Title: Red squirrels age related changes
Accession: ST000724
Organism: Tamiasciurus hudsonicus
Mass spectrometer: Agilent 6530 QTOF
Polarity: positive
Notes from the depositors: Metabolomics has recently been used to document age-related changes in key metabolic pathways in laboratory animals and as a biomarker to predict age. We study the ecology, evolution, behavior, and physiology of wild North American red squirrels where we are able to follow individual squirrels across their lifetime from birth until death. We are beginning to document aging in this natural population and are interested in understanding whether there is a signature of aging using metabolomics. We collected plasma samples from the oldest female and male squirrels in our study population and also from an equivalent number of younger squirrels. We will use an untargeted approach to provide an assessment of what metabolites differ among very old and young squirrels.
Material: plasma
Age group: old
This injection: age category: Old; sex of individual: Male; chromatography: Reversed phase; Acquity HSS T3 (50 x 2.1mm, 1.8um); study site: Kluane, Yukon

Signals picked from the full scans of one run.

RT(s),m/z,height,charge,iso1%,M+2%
1501,793.062,4.9e3,1,43,-
1501,801.598,4.7e3,-,-,-
1501,829.573,3.7e3,2,89,-
1501,815.067,3.0e3,2,138,-
1501,860.612,2.9e3,1,58,-
1502,504.346,1.0e4,1,33,-
1502,822.599,9.6e3,1,54,29
1502,805.573,8.8e3,2,93,-
1502,617.279,3.7e3,1,51,-
1502,827.058,3.5e3,2,93,-
1502,815.055,3.4e3,2,122,-
1503,424.776,6.7e3,2,58,-
1503,818.072,5.6e3,1,43,-
1504,744.557,7.5e3,-,-,-
1506,768.554,1.1e4,1,52,-
1513,805.573,1.7e4,2,94,-
1513,766.540,8.3e3,1,51,-
1513,726.544,4.6e3,1,58,-
1513,770.603,3.5e3,-,-,-
1513,785.051,2.9e3,-,-,-
1513,827.069,2.8e3,-,-,-
1514,815.060,6.8e3,1,54,22
1514,825.612,5.8e3,-,-,-
1514,817.579,4.2e3,2,81,-
1514,832.584,1.8e4,1,55,-
1514,782.589,1.1e4,1,46,-
1514,421.765,5.9e3,2,50,-
1514,424.779,3.4e3,2,58,-
1515,720.591,1.9e4,1,47,15
1515,839.612,4.0e3,-,-,-
1515,420.765,4.0e3,2,57,-
1515,746.578,3.9e3,-,-,-
1515,830.581,3.3e3,2,80,-
1515,422.763,3.2e3,2,47,-
1515,870.557,3.0e3,1,69,-
1515,888.533,2.8e3,-,-,-
1515,859.602,7.2e3,1,45,21
1515,434.275,4.3e3,-,-,-
1515,742.572,4.3e3,1,45,-
1515,437.784,3.1e3,1,21,-
1515,804.575,3.0e3,-,-,-
1516,795.593,3.8e3,-,-,-
1516,828.070,3.6e3,1,62,-
1516,771.626,3.5e3,-,-,-
1516,337.168,6.9e3,-,-,-
1516,767.562,2.9e3,-,-,-
1517,819.080,5.6e3,-,-,-
1517,799.579,8.5e3,2,71,-
1517,802.599,6.1e3,-,-,-
1518,758.594,1.5e4,1,49,-
1518,339.177,5.0e3,1,23,-
1518,827.575,3.9e3,-,-,-
1518,702.545,5.1e3,1,48,-
1518,803.081,4.3e3,2,70,-
1518,828.573,3.5e3,1,61,-
1519,406.778,1.5e4,2,46,-
1519,822.083,6.1e3,-,-,-
1519,492.346,5.8e3,1,32,-
1519,816.595,4.0e3,1,57,-
1519,716.560,3.7e3,1,49,-
1519,816.080,3.3e3,-,-,-
1519,823.076,3.1e3,1,48,-
1519,732.559,3.0e3,1,42,-
1519,821.067,2.9e3,-,-,-
1520,605.290,3.1e3,-,-,-
1521,761.590,6.6e3,-,-,-
1521,752.559,3.4e3,1,55,55
1521,866.539,3.1e3,1,54,63
1521,99.969,1.3e4,-,-,-
1521,140.995,1.1e4,-,-,-
1521,782.574,1.0e4,1,44,-
1521,842.600,1.0e4,1,53,-
1521,792.586,9.9e3,1,55,-
1521,369.352,6.7e3,1,35,-
1521,669.559,4.8e3,1,49,25
1521,174.958,4.5e3,-,-,-
1521,909.545,3.8e3,1,56,38
1521,138.972,3.1e3,-,-,-
1521,627.534,2.8e3,1,58,-
1522,840.585,1.1e4,1,61,-
1522,933.714,6.8e3,1,63,39
1522,780.564,5.3e3,-,-,-
1522,695.574,5.0e3,1,61,-
1522,911.728,2.8e3,1,64,-
1522,176.953,2.8e3,-,-,-
1522,862.619,2.8e3,-,-,-
1522,145.955,1.5e4,1,9,15
1522,750.544,7.9e3,1,50,-
1522,603.301,3.7e3,-,-,-
1522,826.600,3.0e3,-,-,-
1522,133.930,2.8e3,-,-,-
1523,799.558,7.5e3,-,-,-
1523,182.970,5.0e3,-,-,-
1523,142.990,4.1e3,-,-,-
1523,848.600,3.0e3,-,-,-
1523,407.763,2.9e3,1,30,-
1524,392.780,9.0e3,2,54,-
1524,401.765,4.0e3,2,53,-
1524,807.581,3.7e3,2,80,-
1524,799.080,4.3e3,-,-,-
1525,434.772,5.7e3,2,52,-
1525,399.295,4.8e3,2,57,-
1525,781.618,1.5e4,-,-,-
1525,831.585,1.2e4,2,92,-
1525,363.183,5.3e3,1,27,43
1525,805.594,3.9e3,2,72,-
1525,433.771,3.4e3,-,-,-
1525,833.087,3.4e3,-,-,-
1525,435.770,2.9e3,2,61,-
1526,841.075,4.4e3,2,106,-
1526,507.364,3.8e3,1,24,-
1526,447.282,3.4e3,2,71,-
1527,704.559,3.0e3,-,-,-
1528,506.361,1.1e4,-,-,-
1528,437.785,1.1e4,2,55,-
1528,843.588,7.7e3,2,106,-
1528,852.573,3.7e3,2,97,-
1528,840.595,5.0e3,-,-,-
1529,847.092,3.6e3,1,38,-
1529,816.589,1.3e4,1,53,-
1529,416.776,3.0e3,2,46,-
1531,802.056,3.8e3,-,-,-
1531,639.495,7.1e3,1,40,14
1531,396.256,3.2e3,-,-,-
1532,395.757,5.5e3,2,55,-
1532,820.620,1.6e4,1,58,-
1532,663.455,1.4e4,1,47,13
1532,846.596,1.1e4,1,62,-
1532,736.543,6.2e3,1,57,-
1532,807.074,2.9e3,-,-,-
1533,842.599,6.0e3,-,-,-
1533,708.511,4.1e3,1,49,-
1533,810.078,2.9e3,-,-,-
1533,400.777,8.4e3,2,53,-
1534,792.583,8.3e3,1,58,-
1534,782.573,6.4e3,-,-,-
1534,848.606,2.9e3,1,52,-
1534,408.765,3.0e3,2,56,-
1534,214.988,2.8e3,-,-,-
1536,383.757,6.3e3,2,50,-
1536,633.309,4.0e3,1,49,-
1536,419.785,1.1e4,2,56,-
1536,101.965,5.3e3,-,-,-
1536,159.982,5.2e3,1,17,-
1536,840.630,4.1e3,-,-,-
1537,933.716,8.6e3,1,65,-
1537,861.614,4.8e3,-,-,-
1537,884.603,4.2e3,-,-,-
1537,885.589,3.1e3,-,-,-
1537,919.736,3.0e3,-,-,-
1537,862.628,8.2e3,1,53,27
1537,138.972,3.4e3,-,-,-
1537,176.953,3.0e3,-,-,-
1537,781.577,2.9e3,-,-,-
1538,173.962,6.4e3,-,-,-
1538,935.728,5.9e3,1,48,-
1538,695.574,5.2e3,1,51,17
1538,174.958,5.0e3,-,-,-
1538,844.614,4.7e3,1,56,-
1538,731.577,4.0e3,-,-,-
1538,155.003,3.3e3,-,-,-
1538,828.595,3.1e3,2,88,-
1538,133.930,2.8e3,-,-,-
1538,186.981,1.3e4,1,14,-
1538,141.959,1.1e4,-,-,-
1538,167.010,5.0e3,-,-,-
1538,840.622,3.6e3,-,-,-
1538,126.986,3.6e3,-,-,-
1538,892.551,3.4e3,1,59,55
1538,113.976,3.2e3,-,-,-
1539,127.958,8.7e3,-,-,-
1539,369.352,7.6e3,1,28,-
1539,116.986,6.3e3,-,-,-
1539,182.972,4.7e3,-,-,-
1539,669.559,4.5e3,-,-,-
1539,909.545,3.3e3,-,-,-
1539,937.742,3.3e3,-,-,-
1539,605.315,4.4e3,1,44,-
1539,826.609,4.1e3,1,65,-
1539,833.586,3.5e3,-,-,-
1539,701.548,3.3e3,1,54,-
1539,827.088,3.0e3,-,-,-
1540,417.788,1.0e4,2,49,-
1540,426.780,6.3e3,2,44,-
1540,823.092,4.0e3,-,-,-
1540,815.092,3.4e3,-,-,-
1540,821.078,2.8e3,1,78,-
1541,776.558,1.2e4,1,50,-
1541,820.085,4.6e3,1,63,48
1541,785.651,1.6e4,-,-,-
1542,506.362,1.5e4,1,35,-
1542,339.183,8.3e3,-,-,-
1542,421.773,4.2e3,2,49,-
1542,341.179,3.4e3,1,30,-
1543,799.601,6.9e3,2,84,-
1543,816.575,8.1e3,2,88,-
1543,809.089,5.1e3,-,-,-
1546,818.074,4.2e3,-,-,-
1547,839.636,1.2e4,1,36,-
1547,801.612,3.2e3,-,-,-
1547,405.790,4.1e3,2,58,-
1547,805.682,3.5e3,-,-,-
1548,768.552,6.6e3,1,50,24
1548,779.068,4.9e3,1,33,-
1548,435.284,4.4e3,2,72,-
1548,861.620,3.2e3,-,-,-
1549,384.765,7.2e3,2,48,-
1549,872.570,3.6e3,1,53,-
1550,787.610,8.3e3,-,-,-
1550,425.311,5.1e3,2,52,-
1550,819.608,4.8e3,-,-,-
1550,185.986,2.9e3,-,-,-
1550,930.544,2.8e3,-,-,-
1551,822.626,8.4e3,1,56,-
1551,761.644,7.7e3,-,-,-
1551,806.569,3.1e3,-,-,-
1551,786.604,1.6e4,-,-,-
1551,818.619,5.1e3,-,-,-
1551,689.517,4.5e3,1,49,-
1551,929.544,3.9e3,1,77,-
1552,784.592,4.2e3,-,-,-
1552,844.614,3.9e3,1,55,-
1552,868.562,5.9e3,1,61,50
1552,934.720,4.3e3,-,-,-
1552,878.580,3.4e3,1,62,-
1552,781.579,3.3e3,-,-,-
1552,910.546,3.1e3,-,-,-
1553,783.602,4.2e3,-,-,-
1553,101.965,5.9e3,-,-,-
1554,820.618,1.8e4,1,53,-
1554,842.602,8.6e3,1,52,-
1554,823.610,5.0e3,2,62,-
1554,799.640,3.9e3,-,-,-
1554,780.576,6.0e3,-,-,-
1555,145.955,1.7e4,-,-,-
1555,802.623,9.0e3,1,54,-
1555,824.613,8.4e3,1,47,-
1555,831.692,4.8e3,-,-,-
1555,832.636,3.3e3,-,-,-
1555,853.692,3.1e3,-,-,-
1555,760.603,8.5e3,-,-,-
1555,782.579,6.6e3,-,-,-
1555,645.309,4.4e3,1,39,-
1555,214.988,2.8e3,-,-,-
1556,778.575,1.6e4,1,52,-
1556,826.629,8.0e3,1,57,28
1556,800.574,7.6e3,1,58,-
1556,848.621,5.3e3,1,58,-
1556,795.629,1.2e4,-,-,-
1556,182.970,5.5e3,-,-,-
1556,797.645,5.3e3,-,-,-
1557,872.596,2.8e3,1,75,-
1557,907.745,3.4e3,1,69,-
1557,905.735,3.3e3,-,-,-
1558,575.502,3.5e3,1,42,-
1558,939.752,3.3e3,-,-,-
1560,833.611,4.9e3,-,-,-
1560,834.102,3.9e3,2,131,-
1560,955.557,4.2e3,1,67,34
1560,904.597,3.4e3,-,-,-
1560,905.720,3.0e3,-,-,-
1561,619.294,1.2e4,1,43,-
1561,894.573,6.8e3,1,62,52
1561,898.588,3.0e3,-,-,-
1562,860.614,1.5e4,1,55,-
1562,205.988,3.1e3,-,-,-
1562,776.614,5.0e3,1,55,-
1562,913.692,4.2e3,1,70,-
1563,909.547,4.8e3,-,-,-
1564,699.533,8.4e3,1,55,-
1564,835.664,4.2e3,-,-,-
1564,185.988,3.0e3,-,-,-
1564,932.774,2.9e3,-,-,-
1564,930.773,2.8e3,-,-,-
1565,799.663,1.7e4,1,46,14
1565,821.639,7.6e3,-,-,-
1565,182.970,6.1e3,-,-,-
1567,647.327,5.7e3,1,46,-
1567,138.972,4.0e3,-,-,-
1567,822.639,1.6e4,1,58,-
1567,844.623,7.7e3,1,60,-
1569,141.960,1.3e4,-,-,-
1569,806.640,7.4e3,1,54,-
1569,167.010,6.0e3,-,-,-
1569,648.592,4.8e3,1,42,-
1570,803.608,5.3e3,-,-,-
1570,155.003,3.8e3,-,-,-
1570,626.608,3.1e3,-,-,-
1570,727.569,2.9e3,-,-,-
1571,798.642,1.3e4,-,-,-
1571,140.995,1.3e4,-,-,-
1571,724.626,8.5e3,1,55,-
1571,864.650,7.1e3,1,54,23
1571,893.724,9.8e3,1,67,31
1571,909.735,3.8e3,-,-,-
1571,704.565,3.4e3,-,-,-
1572,142.990,5.3e3,-,-,-
1572,129.978,3.0e3,-,-,-
1572,594.584,1.8e4,1,45,11
1572,756.592,9.9e3,1,51,-
1572,311.222,8.1e3,1,19,-
1572,293.211,6.8e3,1,26,-
1572,760.589,5.6e3,-,-,-
1572,627.541,2.9e3,-,-,-
1573,576.574,1.0e4,1,48,-
1573,619.530,8.1e3,1,44,14
1573,665.573,4.0e3,-,-,-
1573,899.707,3.7e3,-,-,-
1573,650.576,2.8e3,1,62,-
1573,664.591,6.8e3,-,-,-
1573,758.574,6.1e3,1,54,-
1573,784.590,3.8e3,-,-,-
1573,714.457,3.4e3,-,-,-
1574,569.370,9.9e3,1,36,19
1574,329.243,5.5e3,2,51,-
1574,761.588,3.5e3,1,42,-
1574,772.622,1.3e4,1,48,22
1574,770.604,7.7e3,1,54,-
1574,706.578,5.7e3,1,55,24
1575,691.533,3.9e3,-,-,-
1575,710.609,3.4e3,1,61,-
1575,794.604,4.2e3,1,62,-
1575,728.567,2.9e3,1,55,-
1576,98.962,3.2e3,-,-,-
1576,174.958,7.7e3,-,-,-
1576,905.751,5.7e3,-,-,-
1576,821.643,3.8e3,-,-,-
1577,840.651,1.4e4,1,56,-
1577,752.563,8.9e3,1,49,-
1577,173.961,7.1e3,-,-,-
1577,862.632,5.7e3,1,67,-
1577,653.482,5.7e3,1,44,21
1577,305.020,2.9e3,-,-,-
1577,824.623,1.7e4,1,54,-
1577,159.982,5.9e3,-,-,-
1577,835.673,4.9e3,-,-,-
1577,881.753,4.4e3,-,-,-
1577,813.668,3.7e3,-,-,-
1578,99.969,1.5e4,-,-,-
1578,832.662,5.8e3,1,60,-
1578,899.717,4.5e3,-,-,-
1578,883.715,3.3e3,-,-,-
1578,420.793,3.3e3,2,54,-
1578,135.927,3.0e3,-,-,-
1578,927.744,6.6e3,-,-,-
1578,909.747,5.2e3,1,44,-
1578,929.755,3.1e3,-,-,-
1578,851.704,3.0e3,-,-,-
1578,879.735,3.0e3,-,-,-
1578,900.736,2.8e3,-,-,-
1580,803.861,1.8e4,-,-,-
1580,840.889,1.2e4,-,-,-
1580,169.996,6.6e3,-,-,-
1580,893.984,5.7e3,-,-,-
1580,897.970,5.4e3,-,-,-
1580,937.030,4.5e3,-,-,-
1580,643.688,3.9e3,-,-,-
1580,782.793,3.6e3,-,-,-
1580,773.840,3.6e3,-,-,-
1580,744.794,3.4e3,1,58,-
1580,710.801,3.2e3,-,-,-
1580,609.152,3.1e3,-,-,-
1580,885.803,2.9e3,-,-,-
1580,674.773,2.8e3,-,-,-
1580,140.999,1.3e4,-,-,-
1580,141.964,1.2e4,-,-,-
1580,932.993,1.1e4,1,67,33
1580,810.832,8.0e3,-,-,-
1580,665.693,4.7e3,-,-,-
1580,138.976,3.8e3,-,-,-
1580,759.787,2.9e3,-,-,-
1580,206.009,2.9e3,-,-,-
1581,786.826,1.3e4,-,-,-
1581,789.843,5.8e3,-,-,-
1581,760.796,5.5e3,-,-,-
1581,819.923,3.4e3,-,-,-
1581,883.008,3.4e3,-,-,-
1581,143.035,3.2e3,-,-,-
1581,638.656,2.8e3,-,-,-
1582,786.605,1.4e4,-,-,-
1582,370.356,8.0e3,-,-,-
1582,760.585,5.1e3,-,-,-
1582,133.930,4.4e3,-,-,-
1582,812.620,3.6e3,-,-,-
1582,894.733,3.4e3,1,60,-
1582,851.705,3.3e3,-,-,-
1582,811.613,3.3e3,-,-,-
1582,931.984,1.6e4,-,-,-
1582,889.949,6.5e3,-,-,-
1582,637.655,6.3e3,-,-,-
1582,101.961,5.6e3,-,-,-
1582,176.967,5.1e3,-,-,-
1582,940.027,4.3e3,-,-,-
1582,924.023,4.0e3,-,-,-
1582,155.012,3.3e3,-,-,-
1582,74.087,3.1e3,-,-,-
1583,174.971,7.7e3,-,-,-
1583,922.277,7.2e3,-,-,-
1583,798.876,6.8e3,-,-,-
1583,142.995,5.2e3,-,-,-
